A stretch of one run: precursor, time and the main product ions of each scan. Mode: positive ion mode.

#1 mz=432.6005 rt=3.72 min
(80.054 | 30) (89.059 | 84) (90.062 | 4) (102.067 | 27) (103.067 | 5)
(117.092 | 6) (124.079 | 32) (133.085 | 100) (134.089 | 5) (146.091 | 8)
(155.102 | 9) (168.109 | 7) (175.095 | 5) (177.111 | 37) (195.129 | 5)
(221.136 | 11) (302.166 | 4) (420.186 | 4)

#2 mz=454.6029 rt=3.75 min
(87.044 | 19) (89.059 | 100) (102.067 | 15) (111.073 | 10) (117.094 | 7)
(124.081 | 38) (132.078 | 7) (133.085 | 67) (144.078 | 17) (146.093 | 20)
(155.099 | 20) (166.091 | 25) (175.095 | 7) (177.112 | 43) (188.105 | 10)
(199.125 | 9) (210.113 | 6) (215.132 | 7) (221.141 | 16) (232.129 | 6)
(283.173 | 11) (309.193 | 7)

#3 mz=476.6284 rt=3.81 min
(80.054 | 14) (87.043 | 25) (89.058 | 81) (102.068 | 22) (117.088 | 7)
(124.079 | 23) (131.071 | 17) (133.087 | 100) (134.088 | 12) (146.095 | 26)
(155.098 | 23) (164.106 | 15) (168.119 | 7) (175.094 | 11) (177.113 | 68)
(191.768 | 5) (195.094 | 7) (199.124 | 8) (200.107 | 5) (221.133 | 10)
(221.152 | 14) (371.239 | 7)

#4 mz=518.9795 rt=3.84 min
(80.056 | 19) (89.059 | 67) (102.066 | 15) (124.080 | 16) (131.066 | 7)
(133.085 | 100) (144.082 | 20) (146.091 | 9) (155.105 | 8) (164.110 | 8)
(166.090 | 44) (175.091 | 9) (177.113 | 57) (188.105 | 15) (199.129 | 11)
(210.113 | 7) (221.138 | 11) (232.132 | 10) (265.163 | 12) (276.155 | 17)
(279.818 | 12) (481.266 | 11)

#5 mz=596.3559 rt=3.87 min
(166.085 | 6) (177.112 | 6) (180.104 | 6) (211.122 | 8) (212.128 | 4)
(225.139 | 5) (272.149 | 4) (285.159 | 18) (343.165 | 49) (344.172 | 100)
(345.179 | 61) (346.183 | 9) (468.246 | 14) (469.256 | 16) (470.264 | 52)
(471.269 | 12) (593.333 | 80) (594.337 | 40) (596.350 | 30)

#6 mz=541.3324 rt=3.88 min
(87.043 | 14) (89.058 | 98) (102.066 | 20) (133.085 | 100) (144.074 | 19)
(146.091 | 15) (155.098 | 34) (166.090 | 32) (175.100 | 11) (177.112 | 75)
(188.103 | 21) (199.128 | 13) (215.129 | 22) (217.105 | 10) (219.119 | 17)
(221.141 | 28) (254.145 | 9) (272.826 | 9) (346.202 | 10) (437.231 | 12)
(525.286 | 13) (539.338 | 10)

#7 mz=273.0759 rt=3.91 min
(83.082 | 7) (97.096 | 6) (98.971 | 8) (109.104 | 6) (113.097 | 6)
(123.079 | 7) (147.045 | 76) (153.017 | 92) (154.026 | 8) (156.016 | 6)
(173.078 | 10) (188.938 | 6) (189.055 | 7) (192.973 | 10) (213.143 | 6)
(226.944 | 8) (230.243 | 8) (237.070 | 8) (254.246 | 16) (255.162 | 13)
(255.191 | 12) (273.077 | 100)

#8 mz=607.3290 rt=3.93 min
(89.059 | 7) (123.084 | 7) (129.068 | 6) (133.086 | 18) (141.069 | 8)
(157.105 | 7) (159.118 | 11) (166.084 | 8) (177.111 | 13) (180.101 | 9)
(301.151 | 7) (301.193 | 9) (302.170 | 7) (305.157 | 7) (317.152 | 18)
(444.289 | 9) (459.919 | 6) (472.765 | 8) (538.275 | 6) (599.327 | 7)
(605.340 | 7) (607.332 | 100)

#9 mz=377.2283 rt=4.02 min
(120.079 | 9) (121.060 | 6) (149.014 | 7) (156.073 | 9) (159.083 | 11)
(167.021 | 6) (174.080 | 6) (216.137 | 6) (220.033 | 11) (255.155 | 7)
(268.938 | 9) (279.169 | 7) (281.037 | 8) (283.068 | 9) (288.185 | 6)
(301.045 | 7) (309.035 | 6) (319.189 | 7) (324.263 | 10) (373.979 | 11)
(375.237 | 7) (377.233 | 100)

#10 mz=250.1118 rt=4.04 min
(155.977 | 6) (166.115 | 5) (167.024 | 7) (174.994 | 5) (182.052 | 54)
(183.046 | 7) (204.891 | 4) (205.998 | 6) (212.882 | 6) (250.113 | 100)

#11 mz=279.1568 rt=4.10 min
(87.043 | 6) (91.053 | 4) (123.119 | 6) (141.123 | 4) (169.123 | 4)
(171.085 | 5) (205.097 | 4) (210.840 | 4) (211.117 | 4) (236.880 | 5)
(237.907 | 3) (250.177 | 3) (258.124 | 7) (279.158 | 100)

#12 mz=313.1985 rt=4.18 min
(79.053 | 11) (109.099 | 8) (119.092 | 10) (132.100 | 8) (133.100 | 12)
(143.088 | 8) (185.131 | 9) (192.077 | 11) (195.136 | 11) (199.135 | 8)
(208.171 | 10) (213.151 | 10) (214.084 | 8) (230.107 | 11) (283.165 | 8)
(304.100 | 11) (305.159 | 8) (307.135 | 7) (307.171 | 9) (311.079 | 8)
(311.145 | 10) (313.197 | 100)

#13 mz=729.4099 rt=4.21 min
(83.049 | 7) (83.086 | 10) (131.088 | 6) (139.178 | 6) (203.102 | 6)
(253.140 | 10) (261.147 | 10) (269.108 | 19) (287.119 | 38) (288.115 | 6)
(305.129 | 50) (305.238 | 6) (323.138 | 8) (353.229 | 6) (381.224 | 6)
(411.256 | 8) (464.209 | 6) (492.297 | 6) (499.262 | 100) (500.258 | 40)
(501.274 | 10) (516.313 | 7)

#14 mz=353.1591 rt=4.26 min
(89.063 | 7) (93.068 | 5) (95.090 | 12) (113.095 | 9) (142.071 | 8)
(151.113 | 6) (161.132 | 7) (178.159 | 6) (178.869 | 6) (185.024 | 6)
(208.115 | 9) (211.138 | 9) (233.112 | 13) (242.058 | 6) (271.169 | 9)
(293.143 | 23) (311.236 | 12) (337.142 | 9) (345.086 | 7) (351.199 | 8)
(351.222 | 9) (353.160 | 100)

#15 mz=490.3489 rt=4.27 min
(123.075 | 16) (133.086 | 9) (143.106 | 17) (149.140 | 8) (161.133 | 15)
(169.086 | 9) (174.059 | 8) (255.211 | 12) (256.214 | 9) (257.129 | 9)
(315.234 | 8) (371.275 | 18) (383.295 | 14) (395.239 | 9) (412.318 | 10)
(413.342 | 10) (428.232 | 10) (429.249 | 9) (430.333 | 11) (431.332 | 21)
(488.272 | 12) (490.355 | 100)

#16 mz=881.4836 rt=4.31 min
(79.053 | 19) (81.033 | 25) (97.066 | 21) (119.088 | 38) (131.084 | 52)
(143.068 | 22) (147.119 | 21) (167.084 | 22) (175.114 | 29) (183.122 | 23)
(207.122 | 19) (223.128 | 20) (235.152 | 20) (434.210 | 22) (508.246 | 32)
(631.309 | 42) (632.322 | 19) (633.319 | 32) (711.359 | 19) (879.466 | 46)
(879.652 | 19) (881.486 | 100)

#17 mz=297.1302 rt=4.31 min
(87.045 | 8) (95.086 | 15) (96.089 | 8) (110.099 | 8) (120.098 | 13)
(127.109 | 7) (155.083 | 10) (185.025 | 7) (194.803 | 6) (201.058 | 8)
(207.118 | 6) (218.137 | 6) (230.995 | 11) (237.096 | 11) (249.112 | 10)
(253.181 | 12) (263.107 | 9) (277.206 | 7) (295.054 | 8) (295.151 | 9)
(295.187 | 11) (297.133 | 100)

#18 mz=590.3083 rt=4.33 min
(211.129 | 6) (299.138 | 38) (300.140 | 10) (333.183 | 12) (334.187 | 10)
(346.194 | 32) (347.190 | 8) (348.211 | 8) (349.212 | 11) (392.208 | 6)
(405.203 | 10) (406.211 | 23) (407.213 | 7) (421.240 | 13) (422.240 | 8)
(447.212 | 7) (464.217 | 60) (465.225 | 39) (466.234 | 100) (467.240 | 19)
(529.210 | 6) (590.311 | 52)

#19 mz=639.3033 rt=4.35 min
(129.067 | 11) (134.106 | 11) (177.112 | 27) (201.987 | 11) (209.123 | 11)
(222.113 | 12) (257.138 | 11) (258.154 | 13) (273.164 | 13) (279.154 | 12)
(301.156 | 35) (328.140 | 18) (329.147 | 14) (413.167 | 15) (414.174 | 11)
(429.166 | 60) (430.165 | 14) (431.172 | 31) (432.195 | 18) (516.231 | 13)
(637.339 | 15) (639.304 | 100)

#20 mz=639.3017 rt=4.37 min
(123.079 | 15) (229.163 | 13) (243.149 | 15) (257.128 | 15) (259.144 | 18)
(283.140 | 18) (289.154 | 18) (301.154 | 59) (302.159 | 22) (309.163 | 15)
(323.143 | 15) (325.145 | 13) (352.138 | 15) (371.163 | 14) (402.768 | 14)
(429.171 | 56) (431.187 | 40) (432.186 | 13) (516.231 | 19) (521.769 | 14)
(637.288 | 17) (639.303 | 100)

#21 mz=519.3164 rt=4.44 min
(133.088 | 9) (166.171 | 8) (181.036 | 8) (199.134 | 16) (213.132 | 11)
(219.184 | 9) (220.133 | 11) (221.156 | 10) (263.142 | 9) (265.819 | 9)
(311.221 | 8) (339.802 | 9) (343.150 | 8) (404.192 | 9) (422.200 | 9)
(447.286 | 40) (449.291 | 8) (459.238 | 8) (483.113 | 8) (491.315 | 10)
(502.311 | 8) (519.315 | 100)

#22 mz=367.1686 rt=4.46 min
(84.073 | 37) (111.083 | 40) (117.093 | 34) (121.103 | 40) (136.046 | 33)
(143.099 | 49) (150.068 | 35) (154.054 | 37) (162.041 | 35) (165.128 | 33)
(167.146 | 34) (199.163 | 34) (209.133 | 42) (307.151 | 36) (311.106 | 31)
(318.125 | 59) (331.995 | 34) (333.023 | 45) (335.035 | 41) (347.060 | 31)
(365.198 | 100) (365.428 | 37)

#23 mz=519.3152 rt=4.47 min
(108.089 | 10) (148.062 | 8) (151.078 | 9) (161.064 | 8) (180.066 | 10)
(217.126 | 8) (297.157 | 11) (301.192 | 10) (305.150 | 9) (307.100 | 10)
(343.206 | 9) (353.175 | 9) (383.875 | 9) (441.222 | 14) (446.531 | 10)
(447.290 | 50) (448.305 | 12) (475.259 | 10) (479.232 | 9) (501.345 | 11)
(503.308 | 13) (519.317 | 100)

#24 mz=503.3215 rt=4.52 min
(80.054 | 4) (89.058 | 5) (136.075 | 4) (146.103 | 7) (148.009 | 4)
(175.135 | 5) (178.073 | 4) (190.097 | 4) (197.129 | 4) (219.160 | 4)
(221.153 | 4) (239.050 | 5) (249.116 | 5) (294.079 | 4) (357.151 | 4)
(372.694 | 6) (391.189 | 4) (433.127 | 5) (433.158 | 5) (500.324 | 5)
(501.288 | 4) (503.319 | 100)

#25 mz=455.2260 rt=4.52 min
(89.055 | 35) (95.083 | 33) (119.082 | 32) (132.053 | 36) (137.090 | 33)
(143.085 | 33) (155.139 | 34) (205.145 | 34) (222.058 | 49) (251.186 | 38)
(262.127 | 41) (286.955 | 32) (305.065 | 31) (335.178 | 86) (349.295 | 42)
(362.225 | 53) (382.266 | 41) (393.209 | 32) (395.210 | 100) (433.259 | 58)
(453.245 | 100) (453.301 | 72)

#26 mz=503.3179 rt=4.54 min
(89.057 | 8) (109.102 | 9) (142.027 | 12) (155.102 | 8) (163.151 | 7)
(200.793 | 8) (211.105 | 7) (232.156 | 8) (248.143 | 9) (283.153 | 7)
(308.167 | 7) (314.987 | 7) (349.185 | 7) (396.732 | 10) (413.471 | 7)
(421.311 | 7) (423.295 | 7) (465.824 | 6) (466.448 | 7) (487.265 | 8)
(501.260 | 7) (503.320 | 100)

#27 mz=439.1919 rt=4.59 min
(81.069 | 10) (89.055 | 9) (102.069 | 9) (119.084 | 8) (123.119 | 8)
(133.081 | 11) (137.093 | 9) (159.120 | 9) (167.088 | 8) (177.166 | 14)
(200.080 | 10) (259.134 | 11) (271.114 | 8) (312.896 | 9) (319.156 | 19)
(324.929 | 9) (359.262 | 9) (379.176 | 9) (384.099 | 10) (417.846 | 8)
(437.256 | 11) (439.196 | 100)

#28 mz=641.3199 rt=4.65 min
(83.051 | 8) (229.137 | 16) (257.128 | 13) (301.155 | 58) (302.156 | 8)
(303.145 | 10) (318.193 | 8) (381.189 | 9) (395.438 | 10) (398.205 | 9)
(401.181 | 8) (413.170 | 9) (429.162 | 19) (430.169 | 18) (431.166 | 12)
(431.194 | 8) (516.236 | 83) (517.244 | 30) (517.815 | 9) (623.750 | 8)
(639.317 | 17) (641.321 | 100)

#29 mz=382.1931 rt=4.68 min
(93.063 | 17) (110.104 | 15) (121.100 | 64) (133.102 | 11) (149.095 | 16)
(161.134 | 49) (171.114 | 11) (187.156 | 12) (201.123 | 26) (221.063 | 10)
(251.136 | 11) (261.148 | 41) (262.157 | 19) (263.128 | 11) (321.169 | 73)
(322.171 | 14) (323.149 | 18) (330.102 | 13) (345.262 | 17) (362.292 | 21)
(380.288 | 15) (382.192 | 100)

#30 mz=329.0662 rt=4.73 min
(91.055 | 11) (99.989 | 9) (116.069 | 8) (134.000 | 10) (144.069 | 12)
(177.130 | 10) (188.101 | 12) (199.115 | 9) (236.242 | 11) (243.062 | 9)
(251.203 | 8) (258.116 | 10) (275.133 | 13) (284.031 | 8) (297.205 | 10)
(301.167 | 8) (313.039 | 11) (313.992 | 10) (314.041 | 14) (314.265 | 14)
(327.215 | 10) (329.067 | 100)

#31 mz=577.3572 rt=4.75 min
(107.086 | 12) (133.085 | 9) (138.053 | 9) (183.035 | 9) (199.130 | 10)
(199.150 | 10) (227.162 | 8) (247.036 | 8) (280.188 | 11) (322.188 | 8)
(333.157 | 10) (346.209 | 10) (393.222 | 10) (447.246 | 9) (459.275 | 13)
(505.335 | 67) (506.340 | 20) (507.363 | 10) (554.276 | 9) (566.308 | 9)
(575.319 | 11) (577.357 | 100)

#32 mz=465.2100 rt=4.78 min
(95.086 | 8) (112.055 | 8) (116.057 | 7) (119.086 | 8) (131.083 | 9)
(132.106 | 11) (155.062 | 8) (171.116 | 7) (187.009 | 10) (195.103 | 7)
(227.091 | 7) (228.127 | 8) (311.244 | 9) (345.173 | 12) (349.226 | 7)
(369.215 | 7) (405.194 | 8) (406.197 | 11) (409.206 | 8) (425.200 | 8)
(459.283 | 9) (465.205 | 100)

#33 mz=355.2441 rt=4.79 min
(83.087 | 6) (131.084 | 7) (135.114 | 7) (139.104 | 6) (147.115 | 5)
(157.069 | 6) (168.106 | 8) (196.975 | 7) (203.087 | 6) (222.122 | 7)
(226.948 | 6) (232.065 | 6) (235.135 | 6) (239.151 | 6) (249.040 | 5)
(256.084 | 5) (261.222 | 6) (275.199 | 9) (301.037 | 6) (347.147 | 10)
(353.232 | 21) (355.247 | 100)

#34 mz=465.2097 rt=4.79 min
(81.069 | 6) (86.031 | 7) (99.086 | 6) (128.061 | 7) (138.105 | 6)
(147.088 | 8) (157.088 | 6) (181.123 | 6) (185.132 | 6) (210.120 | 7)
(224.044 | 6) (225.125 | 6) (226.118 | 6) (226.821 | 7) (228.076 | 7)
(260.990 | 6) (407.255 | 8) (411.299 | 9) (412.272 | 6) (463.187 | 6)
(463.266 | 9) (465.204 | 100)

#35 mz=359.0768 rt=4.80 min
(96.048 | 6) (131.044 | 6) (159.114 | 4) (181.123 | 5) (183.089 | 5)
(187.038 | 5) (216.182 | 4) (230.120 | 4) (239.162 | 4) (244.035 | 5)
(255.025 | 5) (257.050 | 6) (261.103 | 4) (273.044 | 5) (315.136 | 6)
(329.030 | 9) (339.289 | 5) (344.052 | 35) (345.053 | 5) (357.171 | 6)
(357.275 | 6) (359.074 | 100)

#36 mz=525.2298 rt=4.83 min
(91.056 | 8) (177.114 | 12) (213.158 | 7) (235.115 | 6) (252.111 | 7)
(295.245 | 6) (308.130 | 8) (337.119 | 7) (365.170 | 10) (375.193 | 6)
(403.156 | 9) (405.182 | 29) (413.186 | 8) (461.166 | 7) (465.216 | 20)
(481.035 | 6) (487.287 | 9) (487.370 | 6) (500.204 | 7) (501.180 | 7)
(523.326 | 21) (525.233 | 100)

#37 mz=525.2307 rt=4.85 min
(83.056 | 11) (95.084 | 10) (145.095 | 15) (147.119 | 10) (183.108 | 13)
(187.152 | 14) (197.763 | 12) (203.142 | 42) (206.202 | 12) (273.151 | 10)
(311.192 | 12) (347.222 | 10) (398.140 | 10) (405.189 | 19) (407.285 | 11)
(429.298 | 10) (442.315 | 11) (466.213 | 18) (523.224 | 10) (523.303 | 21)
(523.339 | 29) (525.235 | 100)

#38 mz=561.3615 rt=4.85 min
(89.059 | 10) (133.087 | 6) (159.098 | 5) (191.025 | 4) (232.133 | 5)
(239.091 | 4) (307.707 | 5) (325.034 | 5) (325.102 | 5) (354.695 | 6)
(372.235 | 4) (384.224 | 5) (432.137 | 5) (459.762 | 4) (497.041 | 7)
(519.338 | 4) (520.274 | 5) (552.276 | 5) (557.825 | 5) (559.279 | 5)
(559.312 | 5) (561.360 | 100)

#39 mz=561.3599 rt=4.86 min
(134.086 | 6) (149.097 | 6) (158.077 | 6) (166.088 | 6) (187.116 | 6)
(227.147 | 7) (237.077 | 6) (251.080 | 5) (283.142 | 6) (304.147 | 6)
(325.188 | 6) (339.169 | 6) (421.175 | 7) (487.262 | 6) (492.184 | 6)
(534.431 | 6) (535.617 | 9) (553.257 | 6) (558.383 | 8) (559.159 | 5)
(559.324 | 6) (561.363 | 100)

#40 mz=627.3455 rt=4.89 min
(89.059 | 7) (155.098 | 6) (212.916 | 6) (220.131 | 5) (245.934 | 6)
(270.952 | 7) (287.219 | 5) (300.260 | 5) (349.185 | 24) (413.269 | 11)
(416.972 | 5) (438.227 | 5) (477.996 | 5) (480.004 | 8) (542.006 | 7)
(623.038 | 8) (624.032 | 100) (624.313 | 7) (625.034 | 7) (625.245 | 10)
(625.307 | 8) (627.348 | 29)

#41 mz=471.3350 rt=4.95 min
(133.085 | 5) (171.138 | 100) (172.143 | 7) (453.304 | 19) (454.313 | 7)

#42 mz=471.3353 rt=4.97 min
(133.085 | 5) (171.138 | 100) (172.141 | 12) (447.164 | 5) (453.302 | 10)
(454.306 | 4) (471.330 | 5)

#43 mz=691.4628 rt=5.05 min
(89.059 | 4) (133.087 | 12) (171.138 | 100) (172.140 | 8) (177.111 | 5)
(355.260 | 14) (373.274 | 7) (391.284 | 9) (647.294 | 5) (673.441 | 10)
(674.445 | 5) (691.471 | 24)

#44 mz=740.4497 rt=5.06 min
(97.065 | 5) (123.081 | 6) (147.082 | 5) (172.139 | 8) (307.209 | 5)
(432.762 | 5) (433.145 | 5) (437.232 | 6) (438.215 | 5) (447.170 | 7)
(471.990 | 5) (534.461 | 5) (538.301 | 7) (538.727 | 5) (568.525 | 5)
(578.841 | 5) (583.249 | 5) (639.622 | 6) (653.024 | 6) (693.273 | 5)
(693.337 | 6) (740.452 | 100)

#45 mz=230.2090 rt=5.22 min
(85.103 | 4) (112.121 | 4) (136.930 | 4) (144.058 | 3) (157.121 | 5)
(185.213 | 9) (201.162 | 4) (201.796 | 3) (202.216 | 52) (211.112 | 6)
(211.163 | 4) (212.198 | 26) (213.202 | 7) (230.211 | 100)

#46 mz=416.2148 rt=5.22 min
(107.085 | 7) (119.084 | 100) (120.089 | 13) (129.055 | 4) (135.079 | 13)
(147.065 | 4) (357.320 | 4)

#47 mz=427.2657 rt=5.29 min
(254.250 | 9) (285.243 | 100) (286.245 | 18) (365.209 | 9) (408.252 | 19)
(409.252 | 7) (427.262 | 7)

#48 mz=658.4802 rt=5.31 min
(99.078 | 6) (107.053 | 5) (117.089 | 100) (135.104 | 8) (155.085 | 7)
(175.132 | 85) (176.135 | 12) (231.162 | 7) (233.176 | 53) (234.179 | 19)
(291.216 | 21) (347.166 | 6) (349.261 | 6) (350.263 | 6) (363.974 | 6)
(401.239 | 6) (407.303 | 7) (483.345 | 6) (655.329 | 8) (655.437 | 6)
(656.307 | 6) (658.477 | 23)

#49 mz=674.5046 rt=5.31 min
(101.098 | 11) (103.073 | 12) (115.074 | 14) (117.093 | 21) (123.082 | 15)
(131.069 | 61) (133.091 | 12) (171.110 | 13) (175.134 | 40) (183.113 | 11)
(188.131 | 12) (233.173 | 16) (248.160 | 17) (291.212 | 15) (357.144 | 15)
(359.959 | 13) (361.130 | 12) (407.291 | 13) (671.301 | 10) (671.464 | 11)
(671.924 | 11) (674.509 | 100)

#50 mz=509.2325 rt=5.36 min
(95.086 | 7) (99.058 | 8) (110.101 | 7) (119.087 | 8) (183.121 | 7)
(191.037 | 7) (219.179 | 7) (223.075 | 6) (245.050 | 7) (299.255 | 8)
(316.143 | 9) (337.282 | 28) (349.861 | 9) (382.939 | 6) (389.191 | 14)
(390.199 | 8) (436.333 | 8) (449.221 | 18) (473.314 | 7) (487.311 | 7)
(507.278 | 6) (509.239 | 100)

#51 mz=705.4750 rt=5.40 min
(135.113 | 5) (195.137 | 5) (221.153 | 5) (247.170 | 5) (337.253 | 4)
(355.263 | 21) (357.279 | 100) (358.282 | 22) (373.272 | 20) (374.280 | 5)

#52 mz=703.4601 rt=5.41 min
(145.101 | 4) (147.119 | 5) (161.132 | 6) (185.131 | 4) (199.142 | 5)
(211.146 | 6) (213.162 | 7) (221.153 | 5) (225.158 | 5) (235.171 | 4)
(247.170 | 5) (319.243 | 7) (337.253 | 19) (338.257 | 8) (355.264 | 100)
(356.267 | 20) (357.279 | 44) (358.282 | 8) (373.273 | 99) (374.278 | 18)
(375.280 | 5)

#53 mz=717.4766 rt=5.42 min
(131.085 | 5) (135.117 | 9) (161.132 | 5) (187.147 | 4) (203.143 | 4)
(211.148 | 5) (227.180 | 5) (229.156 | 5) (247.169 | 8) (261.184 | 4)
(319.243 | 5) (337.253 | 45) (338.256 | 9) (339.267 | 4) (355.263 | 100)
(356.268 | 29) (357.278 | 41) (358.282 | 9) (373.273 | 82) (374.276 | 15)
(375.286 | 4) (408.302 | 5)

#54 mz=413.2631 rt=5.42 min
(81.067 | 6) (95.084 | 9) (105.069 | 10) (119.084 | 23) (120.091 | 8)
(121.103 | 8) (133.102 | 18) (135.116 | 9) (149.130 | 8) (175.148 | 100)
(185.135 | 6) (211.151 | 7) (214.171 | 6) (233.185 | 8) (293.211 | 10)
(337.251 | 11) (355.261 | 13) (356.273 | 9) (373.267 | 18) (411.199 | 7)
(411.230 | 7) (413.269 | 63)

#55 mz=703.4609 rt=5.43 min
(171.117 | 7) (175.149 | 6) (213.163 | 6) (225.166 | 8) (229.160 | 5)
(285.186 | 5) (319.242 | 6) (337.253 | 24) (338.255 | 6) (355.263 | 96)
(356.269 | 29) (357.147 | 5) (357.272 | 12) (373.272 | 100) (374.279 | 20)
(645.304 | 4)

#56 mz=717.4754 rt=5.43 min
(91.053 | 5) (137.097 | 6) (145.098 | 9) (147.116 | 7) (159.117 | 5)
(169.107 | 5) (187.145 | 5) (197.131 | 5) (199.153 | 5) (213.162 | 5)
(243.176 | 5) (247.172 | 11) (285.184 | 6) (319.244 | 8) (337.254 | 35)
(338.258 | 11) (355.263 | 100) (356.269 | 26) (357.278 | 14) (373.272 | 95)
(374.276 | 20) (714.366 | 7)

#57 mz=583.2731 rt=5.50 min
(131.081 | 7) (133.088 | 6) (134.107 | 5) (177.109 | 5) (197.117 | 6)
(201.168 | 8) (259.206 | 7) (261.179 | 4) (341.213 | 15) (342.215 | 4)
(343.183 | 6) (401.233 | 5) (403.205 | 9) (404.208 | 5) (461.252 | 12)
(463.228 | 12) (521.273 | 24) (523.256 | 19) (524.240 | 5) (580.286 | 4)
(581.296 | 100) (583.276 | 76)

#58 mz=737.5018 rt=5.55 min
(81.035 | 2) (89.063 | 2) (95.086 | 2) (147.086 | 3) (154.106 | 2)
(157.103 | 2) (197.023 | 2) (230.146 | 2) (297.183 | 9) (317.026 | 2)
(317.199 | 2) (353.193 | 2) (409.216 | 2) (514.275 | 2) (570.086 | 2)
(621.333 | 2) (622.339 | 2) (695.192 | 2) (707.161 | 2) (712.866 | 2)
(734.468 | 4) (737.505 | 100)

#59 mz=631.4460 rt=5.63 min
(89.059 | 6) (133.086 | 5) (199.169 | 100) (200.172 | 13) (613.413 | 15)
(614.420 | 5) (631.449 | 16)

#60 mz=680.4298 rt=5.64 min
(80.058 | 2) (118.086 | 3) (119.093 | 2) (133.102 | 1) (159.115 | 2)
(191.107 | 2) (200.175 | 2) (230.130 | 2) (231.114 | 2) (299.209 | 2)
(321.192 | 2) (339.248 | 2) (353.296 | 2) (507.275 | 3) (508.278 | 2)
(540.302 | 2) (561.257 | 2) (600.498 | 3) (601.470 | 2) (621.279 | 3)
(623.325 | 2) (680.427 | 100)

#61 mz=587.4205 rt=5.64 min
(89.059 | 5) (133.086 | 7) (199.169 | 100) (200.171 | 9) (569.391 | 19)
(584.279 | 9) (585.276 | 5) (587.418 | 9)

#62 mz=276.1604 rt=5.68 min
(131.088 | 4) (142.068 | 3) (151.070 | 4) (155.106 | 6) (186.090 | 17)
(203.129 | 9) (220.094 | 15) (235.200 | 5) (246.115 | 8) (247.116 | 3)
(249.145 | 6) (256.259 | 5) (260.129 | 20) (261.137 | 23) (264.153 | 4)
(276.161 | 100)

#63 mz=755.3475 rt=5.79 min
(131.083 | 6) (133.085 | 7) (169.104 | 6) (253.195 | 9) (313.224 | 5)
(395.217 | 8) (453.266 | 10) (513.289 | 8) (573.298 | 12) (575.282 | 6)
(635.323 | 5) (693.347 | 25) (694.360 | 7) (695.322 | 23) (696.326 | 8)
(697.324 | 6) (735.492 | 7) (751.387 | 11) (752.470 | 6) (753.366 | 75)
(753.490 | 19) (755.349 | 100)

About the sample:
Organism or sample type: Homo sapiens
MS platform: maXis
Preparation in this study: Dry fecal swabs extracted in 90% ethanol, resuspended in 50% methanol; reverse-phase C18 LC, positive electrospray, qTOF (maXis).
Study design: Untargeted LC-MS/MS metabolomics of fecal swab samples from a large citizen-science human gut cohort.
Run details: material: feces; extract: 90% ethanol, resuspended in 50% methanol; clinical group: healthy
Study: AmericanGut3K dataset
Repository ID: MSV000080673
